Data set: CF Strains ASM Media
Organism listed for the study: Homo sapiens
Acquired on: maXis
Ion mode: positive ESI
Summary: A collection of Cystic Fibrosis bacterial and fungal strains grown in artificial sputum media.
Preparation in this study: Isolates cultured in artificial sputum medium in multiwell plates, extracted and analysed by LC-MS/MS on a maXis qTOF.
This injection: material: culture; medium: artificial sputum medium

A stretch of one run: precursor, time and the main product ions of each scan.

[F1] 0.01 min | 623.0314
103.9937 = 6, 125.9898 = 8, 247.9272 = 6, 274.9350 = 7, 285.9525 = 7, 290.0033 = 8, 290.9322 = 15, 291.9453 = 8, 311.9483 = 8, 331.9537 = 24, 351.9705 = 6, 393.9727 = 24, 413.9786 = 12, 415.9756 = 9, 435.9722 = 7, 455.9857 = 20, 457.9834 = 13, 475.9929 = 31, 477.9914 = 36, 478.0671 = 6, 478.9858 = 8, 538.0107 = 6, 539.7801 = 7, 540.0065 = 83, 541.0053 = 9, 558.0157 = 37, 620.7954 = 6, 623.0309 = 100

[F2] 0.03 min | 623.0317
125.9902 = 16, 248.9219 = 10, 268.9248 = 7, 268.9881 = 10, 270.0008 = 9, 274.9308 = 8, 289.9451 = 12, 311.2399 = 8, 311.9496 = 10, 331.9528 = 13, 333.9570 = 15, 349.9633 = 8, 353.9621 = 9, 393.9721 = 27, 395.9669 = 15, 413.9790 = 14, 415.9684 = 24, 455.9839 = 18, 456.9857 = 10, 475.9933 = 31, 477.9886 = 43, 478.9810 = 8, 540.0051 = 97, 541.0085 = 20, 558.0127 = 23, 558.0911 = 15, 560.0189 = 10, 623.0306 = 100

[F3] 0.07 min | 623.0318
259.9702 = 7, 269.9379 = 7, 288.9316 = 8, 290.9358 = 6, 292.9183 = 7, 328.9181 = 9, 331.9574 = 7, 351.9604 = 11, 353.9528 = 6, 373.9697 = 10, 393.9678 = 31, 395.9575 = 6, 402.7743 = 7, 413.9787 = 11, 415.9738 = 12, 416.9623 = 8, 455.9871 = 10, 475.9897 = 32, 477.9908 = 44, 519.9901 = 7, 539.7015 = 7, 540.0062 = 73, 541.0055 = 15, 558.0165 = 25, 559.0285 = 7, 602.0157 = 7, 609.7653 = 7, 623.0296 = 100

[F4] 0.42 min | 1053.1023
132.1022 = 10, 220.0341 = 3, 922.0082 = 100, 923.0093 = 25, 924.0166 = 5

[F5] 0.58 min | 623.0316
81.0313 = 6, 121.0729 = 7, 125.9907 = 9, 241.7685 = 6, 250.9095 = 8, 270.0092 = 8, 331.9578 = 9, 333.9456 = 11, 351.9608 = 17, 353.9568 = 7, 377.0050 = 6, 393.9699 = 18, 413.9818 = 12, 415.9730 = 12, 437.9729 = 6, 455.9899 = 19, 457.9865 = 12, 475.9910 = 21, 477.9875 = 41, 478.0637 = 11, 478.9676 = 6, 479.0019 = 9, 494.0893 = 7, 540.0058 = 100, 541.0084 = 20, 558.0189 = 38, 602.0131 = 7, 623.0339 = 86

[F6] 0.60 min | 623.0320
103.0069 = 11, 125.9923 = 10, 212.9157 = 9, 268.9209 = 8, 269.9367 = 9, 290.9276 = 12, 331.9556 = 24, 333.9451 = 10, 349.9647 = 8, 351.9606 = 14, 353.9545 = 8, 373.9588 = 13, 391.9713 = 9, 393.9730 = 33, 412.0628 = 10, 413.9756 = 13, 414.2527 = 8, 415.9741 = 13, 418.9715 = 10, 455.9875 = 31, 475.9896 = 22, 477.9894 = 51, 478.0698 = 8, 540.0067 = 80, 541.0044 = 19, 558.0165 = 21, 559.0171 = 7, 623.0336 = 100

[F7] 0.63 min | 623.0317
99.9969 = 7, 168.0015 = 7, 191.9600 = 9, 243.9415 = 8, 274.9311 = 12, 289.9442 = 13, 290.9271 = 7, 311.9433 = 9, 334.9362 = 9, 351.9612 = 9, 352.9535 = 7, 371.9604 = 11, 393.9757 = 15, 394.9778 = 8, 413.9733 = 8, 415.9777 = 10, 433.9793 = 8, 455.9859 = 21, 457.9848 = 10, 475.9943 = 17, 476.9909 = 12, 477.9883 = 44, 540.0071 = 100, 541.0110 = 8, 558.0140 = 25, 559.0189 = 10, 602.0272 = 9, 623.0320 = 84

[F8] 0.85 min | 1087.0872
120.0794 = 13, 166.0892 = 21, 204.0494 = 5, 711.7834 = 6, 734.0542 = 7, 922.0068 = 100, 923.0049 = 34, 923.1408 = 4, 946.2197 = 6, 1019.8185 = 6

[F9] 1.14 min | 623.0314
103.0069 = 8, 115.0344 = 8, 125.9900 = 11, 226.0797 = 9, 289.9424 = 20, 290.0112 = 8, 331.9505 = 20, 331.9987 = 8, 333.9464 = 7, 349.9651 = 10, 352.9571 = 8, 391.9802 = 12, 393.9746 = 16, 395.9563 = 12, 413.9755 = 8, 414.9738 = 9, 415.9751 = 15, 455.9865 = 26, 457.9755 = 21, 475.9931 = 52, 477.9901 = 24, 540.0048 = 89, 541.0086 = 9, 542.0455 = 8, 558.0135 = 33, 560.0231 = 10, 602.0442 = 7, 623.0325 = 100

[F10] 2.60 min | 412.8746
49.0201 = 13, 81.0313 = 12, 112.0505 = 100, 112.0711 = 12, 117.0624 = 9, 127.0843 = 16, 130.1026 = 16, 136.0620 = 47, 145.1215 = 9, 161.0578 = 10, 169.0622 = 9, 173.0870 = 10, 189.1615 = 10, 192.0752 = 28, 193.0885 = 13, 216.0891 = 25, 234.0942 = 15, 237.0598 = 9, 245.1308 = 11, 264.1150 = 12, 290.0545 = 9, 313.6718 = 13, 318.1093 = 11, 332.0686 = 13, 335.6681 = 11, 344.1632 = 10, 363.6938 = 10, 393.2175 = 12

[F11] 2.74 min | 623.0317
112.0494 = 24, 136.0622 = 13, 229.9288 = 10, 286.1357 = 11, 287.9523 = 12, 331.9542 = 10, 332.9383 = 10, 351.9549 = 13, 352.9360 = 14, 353.9502 = 9, 381.6671 = 9, 393.9687 = 23, 412.6844 = 9, 413.9754 = 13, 415.9706 = 11, 455.9861 = 21, 456.9945 = 9, 457.9785 = 13, 475.9942 = 26, 477.9943 = 36, 494.0043 = 10, 520.0008 = 11, 540.0071 = 100, 540.0608 = 17, 541.0115 = 15, 558.0109 = 25, 559.0208 = 16, 623.0341 = 88

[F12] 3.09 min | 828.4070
141.0671 = 9, 174.0190 = 8, 175.1879 = 8, 203.1036 = 8, 213.1603 = 8, 242.1530 = 11, 290.0899 = 9, 315.7661 = 8, 323.2133 = 9, 325.0528 = 10, 341.0904 = 9, 341.1454 = 13, 341.2141 = 14, 423.0786 = 8, 440.2003 = 8, 471.1677 = 10, 486.2027 = 8, 488.1963 = 100, 489.2076 = 17, 504.4156 = 10, 553.2869 = 12, 587.2672 = 37, 603.2198 = 8, 633.2938 = 9, 647.2719 = 8, 660.3039 = 9, 681.3489 = 11, 828.4052 = 23

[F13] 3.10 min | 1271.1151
46.9205 = 10, 174.0506 = 14, 191.0826 = 8, 192.0428 = 7, 211.2667 = 8, 275.1005 = 7, 343.4145 = 7, 350.1172 = 100, 351.1187 = 25, 352.1181 = 9, 353.2767 = 8, 366.1312 = 9, 373.0980 = 9, 403.1492 = 7, 464.0413 = 7, 498.2823 = 7, 506.2477 = 8, 539.2580 = 6, 584.2573 = 9, 635.3315 = 7, 640.2663 = 8, 745.2444 = 7, 971.3561 = 6, 983.2877 = 7, 991.6393 = 8, 1008.7010 = 8, 1205.7499 = 6, 1226.0869 = 8

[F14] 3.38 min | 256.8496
98.9777 = 16, 101.0212 = 19, 102.0903 = 40, 103.0916 = 18, 109.0611 = 17, 113.0136 = 19, 115.0109 = 16, 115.0536 = 17, 116.0237 = 17, 119.0819 = 22, 130.9973 = 25, 131.1066 = 16, 139.0744 = 16, 141.1167 = 17, 145.0483 = 23, 165.1128 = 22, 173.0136 = 19, 177.0980 = 23, 182.0821 = 22, 183.0893 = 30, 196.0596 = 33, 197.0697 = 20, 202.1053 = 27, 210.0288 = 20, 211.0866 = 100, 224.0966 = 17, 242.0622 = 18, 255.0748 = 69

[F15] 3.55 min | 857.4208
161.0436 = 16, 184.0401 = 17, 204.0993 = 22, 216.0959 = 16, 227.1038 = 29, 239.1207 = 15, 245.1213 = 18, 270.1446 = 15, 298.1936 = 15, 304.1135 = 15, 326.1702 = 94, 329.2164 = 15, 389.1985 = 14, 390.2545 = 16, 399.1834 = 15, 410.5026 = 15, 441.2351 = 100, 442.2383 = 27, 475.2504 = 18, 492.2220 = 15, 515.2462 = 16, 540.3251 = 15, 554.3228 = 17, 565.2292 = 15, 656.2241 = 17, 698.1715 = 16, 742.3513 = 55, 857.4157 = 39

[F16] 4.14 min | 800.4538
87.1033 = 90, 112.0499 = 66, 136.0598 = 70, 194.0868 = 57, 199.1064 = 70, 213.1633 = 55, 227.1779 = 55, 228.1707 = 70, 231.0775 = 56, 255.1402 = 58, 275.1632 = 59, 316.1831 = 58, 326.1864 = 100, 417.1504 = 64, 425.2546 = 66, 439.2492 = 60, 439.2916 = 74, 489.2363 = 62, 498.2292 = 64, 500.2590 = 64, 554.3181 = 65, 560.9979 = 66, 567.5093 = 59, 575.7791 = 58, 583.9548 = 56, 616.6368 = 69, 631.9340 = 62, 695.8360 = 57

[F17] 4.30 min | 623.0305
211.7637 = 8, 217.0407 = 8, 287.9474 = 8, 290.9217 = 9, 291.9340 = 12, 309.9926 = 8, 331.9494 = 11, 333.9673 = 8, 336.9398 = 9, 349.9531 = 11, 353.9619 = 8, 393.9712 = 11, 394.9706 = 8, 401.1122 = 8, 413.9789 = 12, 415.9694 = 8, 416.9579 = 10, 457.9846 = 13, 475.9926 = 20, 476.9982 = 9, 477.9897 = 37, 478.0388 = 14, 493.9963 = 8, 540.0051 = 85, 541.0096 = 16, 558.0145 = 23, 560.0270 = 12, 623.0306 = 100

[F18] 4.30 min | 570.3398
81.0438 = 16, 86.9772 = 15, 104.1053 = 56, 125.0042 = 19, 131.0042 = 15, 149.0097 = 15, 184.0726 = 100, 184.1533 = 14, 185.0716 = 25, 201.0662 = 17, 202.1087 = 36, 204.1106 = 14, 214.1191 = 15, 215.0947 = 15, 216.1193 = 21, 253.1184 = 14, 301.1529 = 15, 324.9776 = 15, 345.0151 = 14, 423.0663 = 17, 424.1136 = 15, 436.9739 = 14, 452.2336 = 20, 459.1810 = 16, 510.1643 = 14, 534.3254 = 14, 552.3282 = 20, 570.3453 = 39

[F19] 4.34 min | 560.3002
120.0789 = 100, 121.0870 = 13, 169.0905 = 13, 203.0640 = 15, 213.0866 = 23, 217.1403 = 13, 228.1497 = 13, 229.1428 = 12, 249.1174 = 43, 256.1289 = 12, 267.1319 = 64, 270.1380 = 13, 274.0893 = 12, 276.9831 = 13, 279.1377 = 13, 293.1417 = 13, 298.1435 = 20, 316.1472 = 40, 326.1695 = 39, 326.7503 = 12, 348.1995 = 17, 395.1944 = 21, 411.2197 = 20, 416.2293 = 13, 425.2422 = 30, 429.2210 = 26, 470.0772 = 13, 509.2400 = 12

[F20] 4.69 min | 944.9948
116.0730 = 54, 136.0737 = 31, 152.0607 = 29, 167.0289 = 29, 173.0868 = 24, 264.1353 = 28, 279.1316 = 100, 299.1692 = 30, 317.1665 = 26, 322.3277 = 29, 326.1744 = 54, 339.1974 = 32, 347.6862 = 27, 348.2127 = 31, 369.1843 = 29, 389.1809 = 26, 395.1904 = 29, 474.2238 = 30, 506.3463 = 26, 535.2358 = 24, 563.3262 = 26, 591.3226 = 25, 734.8511 = 25, 749.4453 = 28, 860.4492 = 25, 909.8746 = 26, 942.7858 = 31, 944.9907 = 40

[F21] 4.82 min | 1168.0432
65.9023 = 10, 117.8939 = 13, 201.1169 = 13, 217.1226 = 12, 224.1290 = 13, 241.1382 = 9, 246.8358 = 14, 247.0014 = 20, 247.0473 = 100, 247.0821 = 11, 248.0544 = 27, 263.0076 = 10, 266.0661 = 13, 268.0965 = 16, 382.1718 = 11, 431.3243 = 10, 496.7348 = 13, 656.8705 = 9, 707.0812 = 14, 760.2202 = 11, 799.7841 = 10, 920.8801 = 10, 943.9913 = 31, 944.9886 = 25, 1014.7327 = 9, 1094.9288 = 9, 1151.3168 = 9, 1165.6400 = 11

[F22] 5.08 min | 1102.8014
180.7914 = 8, 183.0947 = 7, 335.2197 = 9, 349.2260 = 7, 354.9477 = 7, 379.0189 = 8, 407.7561 = 7, 408.0974 = 9, 480.9396 = 8, 501.9586 = 7, 502.1813 = 8, 502.9421 = 10, 538.9127 = 18, 540.9149 = 36, 542.9085 = 28, 560.8985 = 60, 561.8937 = 26, 562.7929 = 8, 562.8977 = 100, 563.8968 = 32, 564.8938 = 38, 565.6354 = 8, 566.4016 = 7, 566.8984 = 7, 567.2771 = 7, 582.9270 = 7, 584.8676 = 7, 898.7794 = 8

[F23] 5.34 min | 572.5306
110.8663 = 18, 123.0913 = 16, 128.0720 = 17, 131.0017 = 100, 136.0065 = 15, 136.0737 = 22, 140.9585 = 16, 149.0117 = 41, 166.0591 = 15, 168.9431 = 20, 179.1088 = 16, 202.1111 = 16, 203.1093 = 30, 211.2029 = 15, 258.1469 = 40, 279.1678 = 16, 302.9078 = 17, 308.2451 = 15, 336.9398 = 18, 359.0567 = 17, 381.1621 = 16, 388.8209 = 16, 427.0087 = 16, 434.9402 = 16, 498.4899 = 16, 499.7787 = 16, 526.5037 = 21, 536.0177 = 16

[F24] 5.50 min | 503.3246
62.0518 = 12, 130.9986 = 10, 140.0844 = 14, 162.0518 = 12, 186.0900 = 9, 197.0307 = 9, 212.0909 = 17, 227.0671 = 13, 231.0474 = 9, 244.1695 = 100, 245.0902 = 9, 245.1760 = 12, 251.9592 = 15, 260.1633 = 69, 260.2022 = 12, 261.1157 = 14, 261.1645 = 17, 266.1507 = 14, 273.1129 = 10, 285.1848 = 9, 298.9012 = 9, 311.1910 = 11, 332.9927 = 12, 384.2384 = 14, 385.2248 = 10, 398.1797 = 11, 410.1443 = 11, 463.2241 = 9

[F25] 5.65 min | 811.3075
115.0813 = 5, 184.0860 = 5, 206.1264 = 4, 242.1582 = 5, 264.1794 = 4, 281.0041 = 6, 309.9579 = 4, 312.7815 = 6, 319.2198 = 4, 339.2940 = 4, 349.2040 = 4, 409.1603 = 4, 410.1583 = 5, 423.1279 = 4, 425.1355 = 100, 425.2937 = 4, 426.0320 = 5, 426.1413 = 33, 427.1352 = 15, 427.2226 = 5, 428.8965 = 6, 469.1857 = 5, 477.1678 = 5, 494.2485 = 4, 503.2425 = 4, 532.1867 = 5, 669.0267 = 5, 795.4283 = 4

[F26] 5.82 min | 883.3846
114.0896 = 9, 133.0644 = 10, 195.0404 = 10, 282.8495 = 9, 297.1255 = 10, 310.8435 = 8, 325.2032 = 8, 344.8598 = 11, 357.1718 = 9, 367.1053 = 7, 370.4340 = 8, 384.7095 = 7, 397.0258 = 9, 439.2204 = 10, 453.1888 = 100, 453.2387 = 10, 454.1875 = 39, 454.6893 = 8, 455.2066 = 22, 456.9897 = 9, 460.5363 = 8, 554.2146 = 10, 585.1991 = 9, 598.1672 = 9, 622.0086 = 8, 685.5386 = 12, 721.0509 = 7, 793.0295 = 8

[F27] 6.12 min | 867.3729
213.9883 = 4, 262.1220 = 3, 437.1914 = 8, 438.1910 = 5, 453.1659 = 100, 453.2337 = 6, 454.1686 = 32, 455.1727 = 17, 455.3344 = 3, 456.2680 = 3, 769.2028 = 3

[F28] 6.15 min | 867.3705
95.0909 = 13, 138.0519 = 10, 177.1218 = 8, 199.0447 = 9, 219.0808 = 9, 242.8607 = 9, 327.2211 = 7, 329.0864 = 11, 355.7272 = 11, 392.8978 = 13, 401.2516 = 8, 418.1823 = 9, 437.1916 = 26, 437.2441 = 11, 438.2173 = 12, 439.2042 = 13, 453.1667 = 100, 454.1721 = 46, 455.1583 = 18, 455.1904 = 7, 456.1787 = 15, 622.0240 = 9, 628.1270 = 8, 651.9331 = 8, 658.8745 = 9, 730.2402 = 8, 759.0097 = 8, 852.1542 = 8

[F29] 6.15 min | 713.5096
109.0279 = 6, 117.0902 = 6, 175.1353 = 7, 187.1190 = 8, 228.2277 = 7, 242.9103 = 5, 259.1278 = 5, 261.0995 = 5, 266.2316 = 6, 280.2572 = 9, 282.2804 = 18, 292.2234 = 6, 297.2903 = 6, 297.7886 = 7, 297.9464 = 7, 299.3041 = 100, 299.3392 = 14, 300.3098 = 41, 301.3078 = 8, 302.0125 = 7, 304.2829 = 6, 423.1931 = 5, 437.1890 = 25, 439.1874 = 5, 445.1355 = 6, 465.3397 = 7, 496.0618 = 7, 506.2925 = 7

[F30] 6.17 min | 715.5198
118.0990 = 14, 138.9923 = 14, 144.0600 = 11, 153.1559 = 12, 175.1316 = 23, 190.1522 = 11, 210.1497 = 12, 215.8912 = 12, 221.2220 = 13, 245.1149 = 13, 267.1307 = 10, 268.9369 = 12, 270.0791 = 12, 282.2776 = 28, 283.2863 = 12, 288.9601 = 10, 299.3065 = 100, 300.3117 = 28, 302.2888 = 14, 310.1536 = 15, 351.2199 = 12, 420.3026 = 11, 423.1929 = 12, 437.1943 = 40, 438.1922 = 12, 467.1724 = 10, 627.2303 = 11, 638.2005 = 11

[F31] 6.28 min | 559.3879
84.0853 = 8, 111.0840 = 9, 186.0734 = 6, 208.9669 = 7, 209.1049 = 7, 256.8511 = 8, 257.9961 = 6, 262.1410 = 7, 270.1870 = 40, 272.1508 = 9, 272.2007 = 100, 272.9113 = 8, 273.2050 = 30, 274.2021 = 9, 281.0770 = 7, 281.2537 = 8, 288.1952 = 90, 288.3014 = 7, 289.2001 = 34, 289.2473 = 7, 317.2158 = 7, 331.1955 = 6, 351.1825 = 8, 365.1768 = 7, 374.2505 = 7, 410.9896 = 7, 435.1804 = 6, 502.3280 = 7

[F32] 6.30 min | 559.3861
98.0602 = 14, 144.9967 = 8, 149.0168 = 12, 155.1228 = 12, 181.0962 = 11, 205.0374 = 8, 215.0596 = 9, 226.1183 = 8, 270.1848 = 52, 271.1882 = 18, 272.2002 = 65, 273.1487 = 11, 273.2032 = 26, 273.2539 = 9, 274.2056 = 18, 274.9422 = 9, 288.1967 = 100, 289.1998 = 23, 326.2401 = 10, 347.2376 = 10, 366.2718 = 9, 373.1363 = 11, 409.0938 = 10, 409.1404 = 11, 438.1048 = 10, 443.2374 = 12, 481.5282 = 13, 499.4187 = 8

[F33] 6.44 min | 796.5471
173.0788 = 15, 174.0373 = 14, 177.0952 = 17, 191.1347 = 21, 237.1419 = 13, 312.2610 = 13, 314.0974 = 12, 335.1832 = 14, 425.2194 = 12, 437.1856 = 26, 438.7248 = 13, 445.2861 = 12, 515.1915 = 15, 528.2953 = 13, 554.0088 = 18, 566.2972 = 13, 573.2443 = 13, 586.2238 = 13, 611.2423 = 18, 618.2910 = 12, 624.1572 = 13, 629.0136 = 13, 642.2593 = 14, 704.2242 = 13, 734.1932 = 14, 750.4354 = 13, 794.4969 = 13, 796.5410 = 100

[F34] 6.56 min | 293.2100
93.0703 = 4, 105.0688 = 4, 106.0717 = 5, 107.0485 = 4, 118.0623 = 4, 138.0261 = 4, 147.0423 = 4, 154.0642 = 4, 155.0771 = 4, 156.0800 = 7, 158.0606 = 5, 159.0662 = 25, 159.1170 = 5, 167.0699 = 5, 168.0799 = 7, 169.0723 = 4, 170.0585 = 4, 172.0755 = 4, 175.9886 = 4, 181.0588 = 5, 183.0684 = 6, 184.0756 = 100, 185.0833 = 27, 197.0584 = 4, 197.1114 = 4, 198.0894 = 4, 199.1006 = 5, 237.1176 = 4

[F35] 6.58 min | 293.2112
45.9250 = 7, 94.0393 = 8, 95.0541 = 7, 105.0351 = 6, 105.0689 = 6, 107.0475 = 13, 109.0652 = 6, 119.0779 = 6, 120.0448 = 7, 129.0655 = 5, 130.0843 = 5, 159.0658 = 15, 161.1319 = 6, 164.1257 = 9, 167.0766 = 6, 168.0773 = 6, 172.0752 = 6, 173.0867 = 6, 184.0758 = 100, 185.0841 = 30, 188.1455 = 6, 189.1284 = 6, 192.9557 = 6, 196.0895 = 6, 210.0931 = 7, 213.1197 = 5, 236.0963 = 6, 275.2003 = 7

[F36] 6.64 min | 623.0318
125.0997 = 13, 210.1151 = 13, 214.1511 = 10, 250.9062 = 9, 262.2699 = 10, 284.6880 = 11, 310.8121 = 9, 331.9491 = 13, 333.9435 = 13, 349.9609 = 11, 351.9569 = 13, 352.9469 = 16, 353.9522 = 14, 393.9659 = 22, 411.9877 = 10, 413.9743 = 10, 415.9739 = 11, 455.9905 = 12, 475.9889 = 19, 477.9879 = 32, 478.9791 = 12, 540.0070 = 62, 541.0015 = 17, 558.0102 = 42, 558.0513 = 9, 568.0681 = 12, 586.1663 = 9, 623.0311 = 100

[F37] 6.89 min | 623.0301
211.0873 = 12, 227.9868 = 12, 243.0527 = 12, 270.9422 = 12, 289.9390 = 12, 289.9781 = 16, 290.9209 = 17, 292.9237 = 12, 327.3343 = 20, 351.9589 = 16, 353.9559 = 14, 373.9777 = 11, 382.3038 = 11, 393.9646 = 11, 413.9810 = 18, 415.9770 = 24, 455.9772 = 18, 476.0024 = 15, 477.9857 = 53, 485.2606 = 11, 487.3428 = 11, 540.0063 = 82, 541.0128 = 12, 542.0125 = 12, 555.0153 = 13, 558.0166 = 29, 559.0876 = 11, 623.0256 = 100

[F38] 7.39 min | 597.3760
135.1163 = 4, 150.9670 = 4, 153.1240 = 4, 156.9555 = 4, 159.0845 = 4, 163.1569 = 4, 176.9816 = 4, 203.1178 = 4, 242.2880 = 4, 264.2633 = 4, 293.9080 = 4, 301.0805 = 4, 301.1425 = 30, 301.1840 = 4, 302.1410 = 11, 305.0949 = 4, 318.1728 = 4, 319.2239 = 100, 319.8272 = 5, 320.2295 = 9, 321.2314 = 5, 322.2467 = 5, 394.1873 = 4, 398.4890 = 4, 449.1887 = 4, 461.3262 = 4, 520.2623 = 5, 595.3809 = 20

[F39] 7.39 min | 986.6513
104.1073 = 8, 124.1190 = 5, 171.1465 = 5, 184.0671 = 5, 198.0504 = 5, 216.0579 = 4, 310.3195 = 5, 341.3059 = 39, 342.3081 = 6, 343.3483 = 5, 355.0640 = 5, 421.2710 = 5, 427.1814 = 4, 464.3122 = 18, 466.3051 = 4, 481.2255 = 4, 482.3230 = 100, 483.2256 = 5, 483.3260 = 27, 484.3240 = 5, 485.3340 = 4, 496.6952 = 4, 505.3160 = 4, 524.3752 = 6, 526.2736 = 6, 546.3548 = 13, 547.3536 = 4, 690.4247 = 4

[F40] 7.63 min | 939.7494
236.9983 = 4, 251.8645 = 4, 258.1496 = 3, 305.1331 = 4, 323.2445 = 5, 339.2245 = 7, 341.2102 = 12, 345.2379 = 14, 346.2367 = 3, 355.2063 = 4, 357.2341 = 17, 376.2494 = 4, 379.2358 = 3, 491.2917 = 4, 549.1585 = 4, 635.2564 = 3, 635.4503 = 3, 636.4683 = 4, 637.4427 = 4, 639.4871 = 100, 639.6020 = 3, 640.3871 = 3, 640.4899 = 52, 640.5650 = 5, 641.4944 = 16, 642.4362 = 3, 642.4951 = 6, 643.4657 = 4

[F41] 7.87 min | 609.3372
104.1174 = 15, 109.0995 = 16, 134.0638 = 16, 149.0824 = 15, 162.0542 = 16, 163.1492 = 21, 183.0974 = 17, 184.0709 = 27, 198.1398 = 16, 248.8324 = 16, 295.0916 = 18, 298.2175 = 16, 310.9594 = 17, 311.2527 = 34, 313.2737 = 15, 321.2453 = 20, 322.2404 = 23, 339.2425 = 23, 346.2383 = 18, 385.2285 = 15, 411.1551 = 15, 467.2627 = 15, 467.3615 = 15, 575.3020 = 16, 588.2714 = 15, 606.4023 = 15, 607.3161 = 17, 609.3378 = 100

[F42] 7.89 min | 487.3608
137.1029 = 9, 160.8973 = 16, 163.1213 = 8, 176.0599 = 12, 187.1408 = 13, 201.0985 = 9, 220.8497 = 9, 251.2370 = 9, 270.1772 = 9, 285.1108 = 10, 288.1936 = 11, 289.7244 = 16, 316.1902 = 9, 321.2401 = 11, 332.3073 = 9, 338.3790 = 9, 341.3107 = 10, 343.2202 = 10, 355.1837 = 9, 356.1735 = 16, 375.2051 = 9, 383.1518 = 13, 427.3785 = 11, 440.3880 = 12, 443.2459 = 14, 448.2864 = 9, 485.2520 = 9, 487.3582 = 100

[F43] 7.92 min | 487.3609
95.0057 = 10, 132.9865 = 8, 155.0115 = 15, 168.9302 = 8, 184.0724 = 10, 184.0994 = 7, 198.1762 = 8, 202.0511 = 9, 211.0873 = 8, 216.1162 = 12, 217.1432 = 7, 226.1483 = 10, 228.8076 = 11, 245.1212 = 9, 260.1624 = 11, 268.9794 = 8, 272.1740 = 9, 292.0739 = 8, 303.1985 = 9, 321.2436 = 13, 342.2367 = 11, 343.2241 = 8, 344.2586 = 10, 358.0667 = 8, 403.1971 = 12, 417.2802 = 8, 440.1460 = 8, 487.3596 = 100

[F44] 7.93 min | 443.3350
78.9052 = 13, 98.0937 = 12, 98.9816 = 15, 102.0869 = 12, 141.1285 = 10, 153.9984 = 14, 164.0136 = 9, 166.1539 = 11, 170.0948 = 11, 170.9645 = 9, 181.0829 = 14, 184.0707 = 12, 229.0844 = 12, 240.1053 = 10, 242.8669 = 10, 254.2836 = 9, 283.2524 = 15, 317.2019 = 13, 324.3329 = 15, 325.3611 = 9, 332.1514 = 12, 335.1834 = 10, 340.3256 = 20, 364.3077 = 13, 373.2324 = 10, 399.2480 = 15, 441.3396 = 15, 443.3314 = 100

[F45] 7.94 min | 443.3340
52.9439 = 9, 120.0796 = 9, 144.0767 = 10, 144.9513 = 9, 155.0041 = 11, 170.0975 = 10, 176.1496 = 11, 189.0273 = 11, 196.9273 = 11, 211.1423 = 14, 240.1207 = 11, 242.1982 = 9, 245.2270 = 11, 262.1283 = 9, 266.1959 = 9, 281.2473 = 9, 325.7126 = 11, 334.7287 = 13, 339.2243 = 9, 340.3268 = 10, 341.1941 = 10, 347.2193 = 8, 350.1442 = 10, 359.3054 = 9, 365.2991 = 9, 370.2545 = 10, 440.4047 = 9, 443.3325 = 100

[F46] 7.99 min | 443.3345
98.9876 = 7, 109.0965 = 8, 132.0963 = 7, 146.0928 = 9, 155.1057 = 9, 165.9722 = 7, 182.0098 = 9, 184.0814 = 9, 195.1378 = 8, 198.9298 = 12, 239.1485 = 7, 257.1223 = 7, 259.1599 = 8, 280.1916 = 7, 283.2612 = 7, 289.1361 = 7, 297.2641 = 7, 337.2101 = 7, 340.3155 = 7, 341.3219 = 6, 369.3372 = 16, 371.1311 = 7, 377.3956 = 9, 385.1897 = 6, 424.3309 = 9, 427.2390 = 10, 440.4074 = 8, 443.3339 = 100

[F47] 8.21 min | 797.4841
91.0524 = 8, 173.0921 = 11, 173.1339 = 8, 184.0738 = 38, 184.1049 = 8, 197.0753 = 9, 201.1566 = 8, 206.7747 = 8, 261.2603 = 8, 274.0862 = 11, 291.2051 = 8, 324.1362 = 8, 338.9167 = 8, 384.3514 = 8, 404.3278 = 8, 407.2750 = 9, 419.2328 = 13, 479.3763 = 8, 497.2730 = 21, 498.2720 = 12, 500.2948 = 8, 517.5366 = 9, 519.2610 = 100, 520.2627 = 34, 521.2515 = 8, 563.4397 = 8, 581.5222 = 8, 794.6050 = 8

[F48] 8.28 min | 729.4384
86.0619 = 14, 94.0740 = 15, 95.0870 = 13, 111.0987 = 13, 113.1298 = 12, 177.1138 = 13, 184.0717 = 100, 199.1711 = 12, 237.2155 = 17, 305.0948 = 14, 307.1015 = 13, 315.1065 = 18, 349.2669 = 13, 363.2392 = 13, 364.1765 = 13, 371.3261 = 13, 381.8105 = 14, 419.2390 = 13, 434.2688 = 13, 437.3236 = 14, 475.3025 = 23, 531.2767 = 15, 583.3851 = 15, 591.5331 = 19, 592.5283 = 14, 685.4422 = 37, 686.4391 = 22, 729.4377 = 66

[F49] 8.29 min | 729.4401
79.0536 = 15, 96.0899 = 18, 113.0686 = 15, 124.0791 = 17, 161.0789 = 13, 178.9253 = 15, 184.0741 = 100, 225.2554 = 13, 253.1184 = 17, 257.0584 = 13, 314.1504 = 13, 315.1040 = 16, 316.1053 = 30, 363.1663 = 32, 363.1910 = 22, 364.1066 = 13, 365.2796 = 16, 389.2183 = 14, 391.1817 = 13, 419.2332 = 23, 503.2414 = 13, 591.5319 = 43, 592.5365 = 20, 685.4319 = 19, 685.5139 = 16, 686.4351 = 31, 686.5178 = 13, 729.4341 = 37

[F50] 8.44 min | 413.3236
94.0721 = 10, 102.0909 = 12, 104.9406 = 11, 112.0479 = 12, 130.1252 = 9, 135.1224 = 14, 141.0435 = 8, 150.1012 = 11, 161.1269 = 10, 171.0113 = 12, 184.0693 = 13, 198.9746 = 9, 215.1764 = 11, 217.0964 = 12, 252.2653 = 11, 256.2242 = 10, 261.1284 = 10, 264.2633 = 9, 279.2872 = 10, 295.2112 = 10, 298.2794 = 8, 301.1461 = 9, 311.1769 = 9, 349.1519 = 10, 370.1360 = 11, 379.3211 = 10, 396.4164 = 10, 413.3216 = 100

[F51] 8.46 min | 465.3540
55.9625 = 16, 77.0358 = 17, 94.0625 = 14, 96.0899 = 22, 98.9856 = 16, 102.0900 = 19, 124.0746 = 16, 149.0193 = 14, 183.0651 = 16, 184.0735 = 20, 189.0464 = 14, 192.1034 = 14, 211.0498 = 15, 211.0844 = 13, 212.0907 = 13, 226.0915 = 16, 241.2062 = 15, 299.2551 = 13, 311.2943 = 39, 312.2945 = 17, 328.3210 = 18, 333.2428 = 18, 351.1604 = 24, 368.3500 = 56, 368.4359 = 14, 369.3545 = 13, 463.2323 = 16, 465.3518 = 100
